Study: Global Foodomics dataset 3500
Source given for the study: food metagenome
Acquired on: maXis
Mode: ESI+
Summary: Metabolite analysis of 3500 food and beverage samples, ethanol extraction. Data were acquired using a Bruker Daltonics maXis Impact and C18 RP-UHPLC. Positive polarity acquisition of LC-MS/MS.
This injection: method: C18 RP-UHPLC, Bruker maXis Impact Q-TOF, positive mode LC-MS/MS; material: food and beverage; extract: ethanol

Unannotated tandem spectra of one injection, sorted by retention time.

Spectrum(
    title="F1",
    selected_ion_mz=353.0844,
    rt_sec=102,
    msms=[(353.0842, 100), (109.0296, 4), (191.0237, 4), (98.9749, 3), (127.0398, 3), (295.0805, 3), (155.0361, 3), (189.0035, 3), (159.0198, 3)]
)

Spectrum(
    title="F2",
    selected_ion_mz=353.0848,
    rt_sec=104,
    msms=[(353.0847, 100), (163.0432, 4), (109.0293, 4), (207.1161, 4), (136.0409, 3), (130.0858, 3), (193.0522, 3), (227.0552, 3)]
)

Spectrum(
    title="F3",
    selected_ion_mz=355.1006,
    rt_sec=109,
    msms=[(355.0984, 100), (353.0852, 23), (227.0560, 4), (255.1132, 4), (207.1089, 3)]
)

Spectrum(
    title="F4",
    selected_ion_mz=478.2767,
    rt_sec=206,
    msms=[(235.1433, 100), (283.1650, 55), (188.0917, 55), (265.1541, 38), (394.2346, 22), (152.0720, 22), (170.0804, 18), (236.1452, 17), (212.1295, 16), (301.1761, 15), (263.1380, 14), (122.0595, 14), (157.1338, 13), (395.2357, 11), (206.0999, 10), (293.1499, 10), (256.0986, 9), (127.0395, 8)]
)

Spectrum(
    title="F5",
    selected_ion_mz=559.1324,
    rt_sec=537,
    msms=[(559.1299, 100), (357.0702, 10), (225.0561, 7), (301.0574, 7), (223.0621, 7), (287.0032, 6), (285.0081, 4), (300.0601, 4), (203.0485, 4), (302.0577, 3), (286.0057, 3), (226.0454, 3), (227.0401, 3), (299.0610, 3), (198.8627, 3), (358.0745, 3), (224.0682, 3)]
)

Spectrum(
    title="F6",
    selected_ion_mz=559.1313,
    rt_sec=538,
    msms=[(559.1323, 100), (225.0443, 13), (357.0612, 7), (224.0669, 7), (203.0502, 7), (226.0432, 6), (300.0594, 6), (358.0750, 6), (287.0038, 5), (299.0623, 5), (80.9503, 5)]
)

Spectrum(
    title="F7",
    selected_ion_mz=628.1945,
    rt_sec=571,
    msms=[(355.0692, 100), (223.0645, 56), (299.0628, 54), (356.0688, 42), (285.0091, 36), (359.0275, 29), (371.1012, 22), (225.0460, 19), (357.0692, 17), (300.0618, 16), (372.1003, 13), (224.0629, 12), (429.0889, 12), (281.0526, 12), (286.0099, 12), (73.0500, 9), (301.0592, 9), (373.0930, 9)]
)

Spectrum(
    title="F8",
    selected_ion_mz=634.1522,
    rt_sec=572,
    msms=[(634.1509, 100), (357.0651, 17), (358.0649, 9), (223.0644, 8), (225.0586, 7), (285.0112, 5), (355.0719, 5), (286.0089, 4), (300.0608, 4), (299.0626, 4), (301.0614, 4), (227.0376, 4), (373.1026, 4), (224.0653, 3), (356.0658, 3), (288.0129, 3), (287.0081, 3), (372.1024, 3)]
)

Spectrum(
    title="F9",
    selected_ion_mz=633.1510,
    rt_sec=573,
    msms=[(633.1492, 100), (357.0711, 27), (223.0633, 20), (355.0706, 13), (225.0586, 12), (356.0725, 12), (301.0597, 11), (299.0628, 10), (361.0288, 9), (285.0075, 8), (300.0609, 8), (224.0633, 8), (227.0475, 7), (359.0360, 6), (373.0968, 6), (73.0480, 6), (358.0685, 5), (287.0114, 5)]
)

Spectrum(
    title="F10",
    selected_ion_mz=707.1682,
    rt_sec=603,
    msms=[(707.1686, 100), (357.0677, 14), (203.0514, 13), (223.0641, 11), (301.0645, 10), (356.0680, 10), (300.0587, 10), (299.0621, 9), (361.0251, 8), (355.0690, 7), (285.0098, 6), (431.0828, 6), (359.0282, 6), (360.0272, 5), (225.0456, 5), (358.0715, 4), (287.0079, 4), (224.0636, 4)]
)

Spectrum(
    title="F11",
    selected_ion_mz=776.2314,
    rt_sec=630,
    msms=[(355.0710, 100), (299.0614, 49), (371.1005, 37), (359.0296, 34), (223.0645, 32), (356.0705, 31), (429.0908, 23), (285.0096, 20), (357.0676, 19), (360.0280, 14), (225.0446, 14), (281.0511, 13), (300.0608, 12), (297.0822, 12), (373.0963, 11), (372.1026, 10), (341.0184, 10), (430.0938, 9)]
)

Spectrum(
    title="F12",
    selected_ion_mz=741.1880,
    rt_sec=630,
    msms=[(299.0619, 100), (359.0291, 61), (415.0378, 40), (149.0441, 33), (167.0540, 32), (281.0506, 27), (239.0952, 24), (300.0639, 23), (355.0729, 22), (360.0315, 19), (225.0438, 18), (429.0915, 17), (341.0142, 14), (285.0092, 13), (301.0594, 12), (417.0336, 12), (356.0686, 11), (344.9775, 10)]
)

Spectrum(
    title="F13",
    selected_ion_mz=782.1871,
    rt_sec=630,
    msms=[(782.1906, 100), (357.0687, 18), (356.0732, 18), (299.0626, 10), (355.0708, 10), (300.0650, 9), (360.0301, 9), (373.0959, 9), (358.0694, 8), (361.0279, 7), (301.0620, 6), (225.0575, 6), (184.0734, 5), (287.0108, 5), (302.0631, 5), (372.1069, 5), (359.0267, 5), (285.0113, 4)]
)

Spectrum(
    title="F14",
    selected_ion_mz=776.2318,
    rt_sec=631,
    msms=[(355.0693, 100), (299.0627, 48), (356.0711, 37), (359.0300, 37), (223.0645, 32), (285.0111, 29), (371.1008, 23), (429.0902, 17), (225.0428, 17), (357.0697, 12), (300.0613, 11), (281.0514, 10), (341.0180, 10), (149.0457, 10), (360.0275, 9), (372.1042, 9), (167.0545, 9), (373.1048, 9)]
)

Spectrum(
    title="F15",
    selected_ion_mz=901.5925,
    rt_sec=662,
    msms=[(901.5974, 100), (765.4918, 6), (417.2471, 5), (591.3805, 5), (899.1216, 3), (823.5445, 3), (475.2956, 3), (87.0452, 3), (200.1212, 3), (649.4039, 3), (533.3308, 3), (878.5825, 2)]
)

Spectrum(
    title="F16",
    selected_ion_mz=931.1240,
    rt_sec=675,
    msms=[(931.1180, 100), (475.2867, 3), (707.4566, 3), (533.3293, 3), (823.5394, 3), (534.3377, 3), (591.3613, 3)]
)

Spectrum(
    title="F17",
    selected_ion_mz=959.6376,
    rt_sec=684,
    msms=[(959.6395, 100), (533.3395, 7), (591.3670, 6), (649.4188, 5), (99.0795, 5), (957.1619, 4), (904.7411, 4), (475.2852, 4), (603.5312, 4), (707.4597, 3), (881.5846, 3), (157.1225, 3), (417.2487, 3), (957.6647, 3), (765.4916, 3), (592.3857, 3), (229.1371, 2), (903.7482, 2)]
)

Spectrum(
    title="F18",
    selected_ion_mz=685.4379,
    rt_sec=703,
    msms=[(685.4349, 100), (683.4319, 3)]
)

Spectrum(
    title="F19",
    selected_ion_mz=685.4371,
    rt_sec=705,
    msms=[(685.4365, 100), (685.2601, 1)]
)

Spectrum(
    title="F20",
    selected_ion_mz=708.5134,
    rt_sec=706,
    msms=[(607.3925, 100), (663.4545, 97), (551.3306, 90), (495.2679, 63), (664.4569, 49), (608.3949, 40), (552.3355, 35), (496.2709, 20), (439.2049, 20), (665.4639, 12), (609.3984, 10), (440.2016, 5), (553.3389, 5), (663.3526, 5), (383.1375, 4), (551.2544, 4), (708.5130, 4), (497.2777, 3)]
)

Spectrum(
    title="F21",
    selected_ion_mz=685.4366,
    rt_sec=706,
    msms=[(685.4364, 100)]
)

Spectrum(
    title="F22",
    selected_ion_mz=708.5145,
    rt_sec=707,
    msms=[(607.3915, 100), (551.3303, 86), (663.4541, 81), (495.2655, 61), (608.3949, 45), (664.4592, 41), (552.3303, 33), (496.2715, 24), (439.2068, 13), (665.4630, 12), (609.3981, 8), (553.3365, 6), (497.2615, 4), (610.4047, 3), (708.5221, 3)]
)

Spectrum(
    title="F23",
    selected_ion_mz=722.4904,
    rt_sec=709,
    msms=[(685.4365, 100), (686.4402, 28), (551.3286, 11), (607.3897, 9), (663.4520, 7), (495.2682, 6), (552.3329, 4), (608.3983, 4), (496.2678, 3)]
)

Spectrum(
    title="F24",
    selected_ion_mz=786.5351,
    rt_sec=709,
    msms=[(124.0880, 100), (125.0834, 21), (495.2665, 10), (607.3890, 10), (551.3358, 9), (123.0921, 7), (128.1092, 6), (663.4573, 6), (664.4575, 5), (552.3365, 4)]
)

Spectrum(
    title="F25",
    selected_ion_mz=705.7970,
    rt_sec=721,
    msms=[(705.7982, 100), (690.4703, 9), (551.3281, 8), (495.2715, 7), (690.8010, 5), (568.3671, 5)]
)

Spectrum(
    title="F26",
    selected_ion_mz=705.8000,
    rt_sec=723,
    msms=[(705.8004, 100), (690.4597, 9), (690.7888, 7), (607.3690, 7), (551.3300, 7), (510.3330, 6), (495.2696, 6), (663.4554, 4), (475.2912, 4), (690.1274, 4)]
)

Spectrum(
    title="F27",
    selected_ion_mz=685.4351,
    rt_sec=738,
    msms=[(685.4378, 100), (685.3540, 9)]
)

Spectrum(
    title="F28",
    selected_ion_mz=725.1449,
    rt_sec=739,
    msms=[(725.1492, 100), (685.4384, 69), (686.4471, 22), (709.4868, 7), (687.4478, 6), (710.1509, 6)]
)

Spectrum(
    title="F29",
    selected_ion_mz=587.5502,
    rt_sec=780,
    msms=[(587.5488, 100), (587.4516, 2), (587.4049, 2)]
)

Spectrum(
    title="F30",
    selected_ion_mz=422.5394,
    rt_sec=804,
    msms=[(131.0015, 100), (149.0144, 41), (393.9733, 36), (167.0249, 30), (415.9767, 26), (112.9932, 19), (116.9866, 18), (129.0285, 17), (282.9226, 15)]
)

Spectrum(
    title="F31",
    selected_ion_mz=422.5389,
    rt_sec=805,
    msms=[(131.0018, 100), (149.0118, 86), (167.0219, 35), (112.9928, 32), (393.9885, 20)]
)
